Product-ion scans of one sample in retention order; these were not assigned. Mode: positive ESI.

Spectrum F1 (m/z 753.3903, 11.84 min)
[158.9631, 9]; [226.9490, 13]; [245.1132, 6]; [336.9173, 9]; [430.9152, 18]; [685.4359, 100];
[686.4382, 40]; [687.4388, 12]; [711.3751, 8]; [750.5037, 7]

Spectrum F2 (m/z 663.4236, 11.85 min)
[158.9675, 24]; [200.9543, 13]; [226.9493, 29]; [495.2614, 70]; [496.2608, 19]; [551.3249, 100];
[552.3240, 42]; [607.3909, 78]; [607.5247, 14]; [608.3870, 35]

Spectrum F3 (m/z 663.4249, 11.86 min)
[158.9598, 29]; [226.9496, 81]; [378.9129, 31]; [495.2638, 100]; [496.2675, 39]; [551.3258, 73];
[552.3252, 63]; [607.3909, 85]; [608.3986, 28]; [609.3922, 23]

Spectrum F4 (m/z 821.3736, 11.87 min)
[129.9837, 13]; [192.0059, 13]; [226.9492, 44]; [363.9246, 13]; [407.2586, 15]; [559.5200, 14];
[608.8973, 13]; [685.4381, 100]; [686.4387, 78]; [819.4807, 27]

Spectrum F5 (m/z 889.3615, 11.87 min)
[90.9811, 14]; [158.9622, 20]; [226.1317, 15]; [226.9509, 100]; [228.1161, 15]; [229.1421, 14];
[362.9221, 19]; [685.4420, 16]; [692.8467, 16]; [702.8760, 14]

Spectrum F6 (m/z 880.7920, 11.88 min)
[217.1033, 100]; [218.1040, 11]; [219.1093, 10]; [226.9521, 17]; [227.9723, 11]; [469.9201, 15];
[472.8974, 11]; [498.9079, 11]; [605.8915, 16]; [838.8506, 10]

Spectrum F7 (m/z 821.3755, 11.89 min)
[158.9633, 27]; [226.9521, 61]; [446.8969, 19]; [465.2267, 21]; [490.0251, 22]; [498.8935, 23];
[543.8855, 20]; [685.4413, 100]; [686.4337, 43]; [819.4796, 19]

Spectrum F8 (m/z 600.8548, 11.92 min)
[158.9652, 22]; [226.9523, 100]; [227.9555, 20]; [294.9374, 11]; [314.2034, 11]; [362.9178, 31];
[395.9044, 12]; [430.9124, 44]; [498.8988, 23]; [554.9160, 12]

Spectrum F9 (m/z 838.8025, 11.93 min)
[158.9648, 17]; [226.9500, 62]; [294.9363, 24]; [362.9264, 74]; [362.9746, 9]; [430.9131, 100];
[431.9179, 20]; [432.9125, 11]; [498.9048, 29]; [566.8773, 20]

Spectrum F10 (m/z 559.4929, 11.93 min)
[106.9509, 29]; [135.0146, 26]; [158.9632, 37]; [181.0931, 37]; [200.9586, 31]; [216.9201, 44];
[218.9233, 25]; [226.9495, 100]; [533.6879, 23]; [557.3790, 32]

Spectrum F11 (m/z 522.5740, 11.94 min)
[158.9663, 50]; [200.9512, 100]; [202.9536, 65]; [289.1847, 59]; [320.9449, 49]; [336.9264, 48];
[345.1552, 45]; [357.1484, 53]; [373.9620, 51]; [519.5259, 50]

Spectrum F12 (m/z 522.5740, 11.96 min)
[103.9570, 42]; [145.0214, 50]; [158.9637, 53]; [216.9252, 57]; [226.9508, 97]; [270.3141, 49];
[271.3060, 58]; [413.1952, 48]; [520.5742, 100]; [520.8058, 46]

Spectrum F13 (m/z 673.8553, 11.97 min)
[129.9862, 21]; [200.9527, 50]; [226.9493, 49]; [265.9610, 100]; [321.1694, 19]; [336.9250, 24];
[363.9409, 19]; [430.9129, 24]; [472.9093, 19]; [540.8795, 19]

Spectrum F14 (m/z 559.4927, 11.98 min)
[158.9654, 25]; [165.0556, 15]; [200.9498, 16]; [216.9222, 40]; [218.9162, 23]; [226.9477, 100];
[354.8914, 16]; [357.1445, 19]; [422.8793, 16]; [434.8725, 17]

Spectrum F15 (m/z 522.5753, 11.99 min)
[123.0477, 81]; [135.0030, 71]; [140.9592, 76]; [158.9669, 100]; [200.9551, 73]; [230.9268, 67];
[261.0687, 84]; [284.2914, 67]; [367.1427, 68]; [520.4377, 67]

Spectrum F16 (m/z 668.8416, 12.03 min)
[158.9633, 15]; [226.9502, 100]; [289.1444, 12]; [294.9392, 12]; [362.9250, 45]; [430.9126, 50];
[566.8843, 19]; [630.4404, 14]; [654.6389, 13]; [660.8352, 12]

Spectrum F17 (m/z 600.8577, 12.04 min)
[158.9644, 28]; [200.9549, 18]; [226.9504, 100]; [228.9671, 15]; [294.9320, 16]; [362.9285, 25];
[363.9194, 17]; [430.9112, 35]; [498.9014, 14]; [566.8829, 14]

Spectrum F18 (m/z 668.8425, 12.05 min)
[129.9867, 16]; [158.9632, 41]; [226.9502, 100]; [294.9351, 22]; [362.9250, 27]; [430.9142, 72];
[498.9025, 29]; [530.8770, 15]; [552.3174, 15]; [566.8879, 18]

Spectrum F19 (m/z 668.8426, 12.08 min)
[129.9937, 26]; [158.9628, 33]; [226.9511, 100]; [294.9377, 61]; [362.9280, 69]; [430.9164, 70];
[431.9137, 37]; [498.9028, 35]; [499.8891, 32]; [566.8939, 43]

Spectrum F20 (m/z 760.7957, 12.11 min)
[158.9635, 41]; [200.9607, 18]; [216.9235, 39]; [226.9521, 100]; [236.9947, 18]; [265.9587, 23];
[342.8682, 18]; [352.9003, 36]; [362.9338, 26]; [540.8867, 22]

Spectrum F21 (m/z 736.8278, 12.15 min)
[158.9646, 56]; [226.9530, 100]; [294.9425, 23]; [362.9271, 41]; [430.9186, 44]; [431.9170, 26];
[477.0706, 16]; [498.9020, 20]; [566.8942, 15]; [702.8704, 23]

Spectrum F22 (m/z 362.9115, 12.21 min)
[149.0234, 19]; [158.9635, 100]; [160.9647, 19]; [226.9502, 73]; [227.0287, 21]; [230.0584, 32];
[232.0636, 22]; [240.0546, 36]; [305.1676, 27]; [361.2592, 20]

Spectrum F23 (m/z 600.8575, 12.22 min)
[158.9656, 22]; [200.9454, 22]; [226.9525, 100]; [294.9374, 15]; [362.9273, 41]; [430.9150, 20];
[437.2032, 12]; [498.8959, 13]; [532.4420, 11]; [567.9090, 11]

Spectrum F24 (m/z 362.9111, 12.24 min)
[157.0007, 16]; [158.9647, 100]; [161.0942, 14]; [177.1358, 17]; [226.9533, 20]; [227.9493, 25];
[230.0605, 20]; [232.0614, 24]; [276.1340, 19]; [317.1742, 16]

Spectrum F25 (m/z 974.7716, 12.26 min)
[226.9510, 56]; [294.9414, 26]; [362.9232, 40]; [430.9146, 58]; [431.9031, 27]; [498.9030, 100];
[566.8912, 58]; [634.8792, 55]; [702.8638, 36]; [770.8398, 32]

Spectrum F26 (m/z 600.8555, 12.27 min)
[158.9637, 25]; [176.0824, 9]; [216.9225, 20]; [226.9510, 100]; [294.9368, 20]; [336.9260, 15];
[362.9261, 40]; [363.9378, 15]; [430.9123, 29]; [498.8979, 11]

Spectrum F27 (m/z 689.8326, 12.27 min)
[158.9678, 35]; [226.9502, 100]; [265.9582, 39]; [294.9411, 28]; [352.8971, 24]; [362.9269, 32];
[430.9144, 39]; [488.8783, 29]; [605.8940, 26]; [686.4114, 25]

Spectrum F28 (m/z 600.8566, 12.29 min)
[158.9655, 38]; [226.9491, 100]; [258.9144, 11]; [362.9167, 27]; [362.9532, 14]; [378.8910, 13];
[386.9562, 15]; [430.9060, 76]; [498.8873, 17]; [566.8859, 23]

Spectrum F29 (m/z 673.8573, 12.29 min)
[158.9612, 50]; [200.9483, 100]; [226.9492, 74]; [242.9207, 31]; [243.9330, 21]; [265.9603, 86];
[310.1612, 24]; [325.0602, 20]; [336.9202, 39]; [362.9374, 43]

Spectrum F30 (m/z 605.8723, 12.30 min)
[129.9841, 36]; [158.9618, 42]; [197.9761, 22]; [198.9747, 16]; [200.9475, 100]; [226.9492, 78];
[227.1609, 16]; [265.9609, 59]; [298.9057, 19]; [336.9248, 17]

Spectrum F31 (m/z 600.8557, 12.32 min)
[158.9597, 34]; [226.9494, 100]; [265.9616, 14]; [294.9338, 20]; [362.9268, 27]; [363.9235, 21];
[430.9091, 76]; [498.9004, 21]; [572.8791, 13]; [585.2538, 13]

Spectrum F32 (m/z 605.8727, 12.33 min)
[120.9874, 24]; [129.9862, 25]; [158.9624, 31]; [197.9762, 23]; [200.9510, 100]; [226.9516, 94];
[265.1286, 22]; [265.9589, 37]; [268.9376, 48]; [540.4469, 28]

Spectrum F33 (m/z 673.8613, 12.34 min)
[129.9845, 21]; [158.9624, 49]; [200.9505, 59]; [226.9496, 100]; [265.9598, 75]; [336.9252, 55];
[404.9116, 27]; [446.8803, 24]; [469.9218, 22]; [590.2630, 30]

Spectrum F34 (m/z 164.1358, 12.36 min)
[120.0792, 26]; [121.0870, 24]; [134.0950, 59]; [135.1032, 100]; [136.1032, 16]; [146.0957, 17];
[148.1137, 30]; [149.1165, 26]; [162.1102, 13]; [164.1377, 36]

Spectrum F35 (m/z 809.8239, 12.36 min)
[150.1296, 29]; [226.9463, 50]; [265.9586, 100]; [336.9240, 38]; [362.9215, 23]; [404.9136, 20];
[426.9726, 23]; [430.9003, 28]; [451.1825, 20]; [472.8981, 34]

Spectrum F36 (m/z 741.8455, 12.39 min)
[129.9851, 15]; [158.9617, 29]; [200.9509, 21]; [226.9500, 100]; [228.0054, 18]; [265.9642, 68];
[294.9365, 15]; [336.9287, 60]; [362.9294, 21]; [404.9121, 22]

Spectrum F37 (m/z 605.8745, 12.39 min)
[129.9858, 17]; [158.9646, 18]; [197.9689, 28]; [200.9505, 63]; [226.9501, 77]; [235.1221, 17];
[236.8831, 18]; [265.9591, 100]; [336.9240, 41]; [337.9240, 22]

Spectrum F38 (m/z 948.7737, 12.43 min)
[158.9637, 36]; [226.9501, 100]; [362.9257, 26]; [430.9185, 34]; [472.8966, 24]; [605.8950, 25];
[609.8922, 21]; [676.8767, 23]; [741.8610, 24]; [812.8242, 22]

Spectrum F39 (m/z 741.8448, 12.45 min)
[158.9616, 17]; [200.9522, 21]; [226.9523, 100]; [265.9623, 42]; [294.9321, 20]; [333.9451, 14];
[336.9261, 39]; [378.8885, 11]; [410.1676, 11]; [430.9104, 16]

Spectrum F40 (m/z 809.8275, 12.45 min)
[150.1280, 34]; [226.9533, 100]; [265.9627, 50]; [294.9350, 21]; [362.9235, 34]; [401.9349, 55];
[447.9018, 34]; [540.9130, 22]; [587.2486, 23]; [721.8563, 22]

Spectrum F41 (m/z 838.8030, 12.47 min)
[158.9631, 16]; [226.9486, 57]; [294.9373, 11]; [362.9224, 58]; [430.9086, 100]; [431.9099, 5];
[498.8996, 19]; [566.8840, 8]; [634.8582, 7]; [702.8534, 10]

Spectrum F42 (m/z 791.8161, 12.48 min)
[226.9468, 100]; [226.9805, 15]; [311.9155, 16]; [362.9284, 31]; [404.9170, 19]; [430.9083, 36];
[498.9125, 16]; [518.9601, 16]; [523.5948, 15]; [744.8483, 19]

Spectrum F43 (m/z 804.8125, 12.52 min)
[226.9488, 100]; [294.9280, 27]; [337.9924, 21]; [362.9213, 41]; [381.2925, 17]; [430.9096, 43];
[498.8939, 29]; [531.8514, 16]; [566.8765, 27]; [702.8508, 17]

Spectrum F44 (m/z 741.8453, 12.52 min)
[200.9506, 35]; [226.9468, 100]; [265.9593, 50]; [336.9178, 77]; [362.9190, 24]; [404.9025, 38];
[469.9123, 31]; [472.8856, 26]; [472.9370, 16]; [739.4035, 17]

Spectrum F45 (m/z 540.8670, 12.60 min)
[115.0760, 13]; [129.9884, 11]; [153.0515, 12]; [158.9624, 14]; [174.9578, 18]; [198.9651, 14];
[200.9482, 100]; [226.9549, 33]; [265.9591, 24]; [475.4190, 14]

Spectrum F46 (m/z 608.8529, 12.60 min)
[90.9763, 17]; [200.9499, 64]; [226.9479, 50]; [265.9615, 29]; [270.9674, 16]; [294.9376, 22];
[336.9249, 100]; [362.9218, 42]; [363.1731, 16]; [404.9070, 47]

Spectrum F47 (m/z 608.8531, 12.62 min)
[158.9585, 18]; [200.9484, 91]; [226.9482, 43]; [265.9609, 40]; [270.9738, 16]; [336.9239, 100];
[404.9096, 31]; [406.9497, 19]; [430.9216, 16]; [446.8874, 16]

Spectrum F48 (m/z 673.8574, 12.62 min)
[200.9515, 100]; [226.9468, 95]; [247.1350, 21]; [265.9577, 72]; [333.9447, 29]; [336.9222, 63];
[404.9296, 20]; [432.9171, 32]; [545.4257, 21]; [578.9487, 23]

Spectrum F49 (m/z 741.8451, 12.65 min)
[158.9657, 16]; [200.9538, 49]; [226.9482, 100]; [265.9616, 33]; [268.9724, 16]; [336.9239, 81];
[362.9242, 27]; [401.9363, 25]; [404.9141, 30]; [469.9178, 17]

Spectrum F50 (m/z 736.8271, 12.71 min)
[158.9672, 16]; [226.9498, 100]; [227.9536, 14]; [362.9222, 69]; [362.9648, 15]; [430.9102, 88];
[498.9055, 33]; [566.8895, 24]; [702.8504, 17]; [734.4945, 53]

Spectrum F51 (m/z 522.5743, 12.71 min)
[135.0487, 35]; [158.9639, 53]; [226.9478, 100]; [231.9220, 51]; [270.3112, 49]; [305.9489, 41];
[385.1578, 38]; [409.2507, 30]; [494.9719, 71]; [520.2681, 34]

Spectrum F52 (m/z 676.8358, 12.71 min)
[200.9487, 25]; [226.9440, 43]; [265.9618, 41]; [270.9675, 17]; [336.9256, 100]; [362.9202, 56];
[404.9179, 25]; [447.8933, 18]; [472.8997, 44]; [583.8724, 28]

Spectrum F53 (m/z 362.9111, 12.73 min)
[90.9743, 40]; [158.8333, 15]; [158.9627, 100]; [226.9510, 35]; [230.0559, 41]; [231.0641, 13];
[232.0524, 20]; [233.0620, 15]; [240.0567, 18]; [345.2255, 15]

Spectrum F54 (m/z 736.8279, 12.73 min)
[158.9646, 41]; [226.9499, 100]; [362.9254, 76]; [430.9109, 45]; [467.9716, 21]; [498.8987, 27];
[566.8841, 44]; [634.8719, 30]; [702.8677, 31]; [734.5023, 42]

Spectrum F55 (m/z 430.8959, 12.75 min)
[90.9811, 14]; [150.1400, 5]; [151.1317, 6]; [158.9716, 100]; [173.0311, 5]; [226.9645, 32];
[293.0915, 6]; [342.2731, 5]; [358.3792, 5]; [363.2295, 6]

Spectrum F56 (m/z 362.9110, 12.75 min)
[90.9817, 22]; [123.1071, 15]; [158.9719, 83]; [159.9824, 13]; [226.9615, 100]; [230.0748, 21];
[231.0676, 12]; [232.0658, 17]; [240.0610, 13]; [242.0597, 26]

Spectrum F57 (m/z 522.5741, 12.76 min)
[129.9932, 66]; [174.9922, 59]; [189.0268, 46]; [226.9611, 100]; [243.9531, 65]; [253.0004, 52];
[270.3214, 51]; [317.0267, 46]; [336.9440, 55]; [367.2536, 51]

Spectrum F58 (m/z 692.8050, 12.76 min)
[200.9635, 21]; [216.9354, 46]; [218.9320, 27]; [223.1007, 16]; [226.9628, 100]; [265.9783, 18];
[336.9413, 17]; [362.9464, 21]; [472.9185, 17]; [666.8121, 20]

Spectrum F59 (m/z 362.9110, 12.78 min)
[90.9910, 32]; [134.1163, 15]; [158.9866, 100]; [189.0814, 15]; [226.9861, 51]; [230.0937, 50];
[232.0965, 15]; [240.0895, 46]; [344.2989, 17]; [361.3035, 14]

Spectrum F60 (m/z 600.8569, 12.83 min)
[158.9814, 38]; [180.1439, 17]; [205.1044, 18]; [226.9741, 100]; [227.9796, 20]; [265.9947, 15];
[362.9665, 62]; [394.9523, 17]; [401.9817, 17]; [430.9603, 52]

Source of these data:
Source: Acropora yongei
Mass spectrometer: maXis
Study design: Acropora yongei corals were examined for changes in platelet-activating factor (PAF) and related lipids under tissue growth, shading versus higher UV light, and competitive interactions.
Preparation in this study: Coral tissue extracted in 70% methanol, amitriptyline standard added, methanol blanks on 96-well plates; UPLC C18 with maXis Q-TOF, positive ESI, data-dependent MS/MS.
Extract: 70% methanol
Method: C18 UPLC, positive ESI, maXis Q-TOF
Material: coral tissue extract
Data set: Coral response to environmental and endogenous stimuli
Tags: coral, bleaching, growth, ontogeny
Accession: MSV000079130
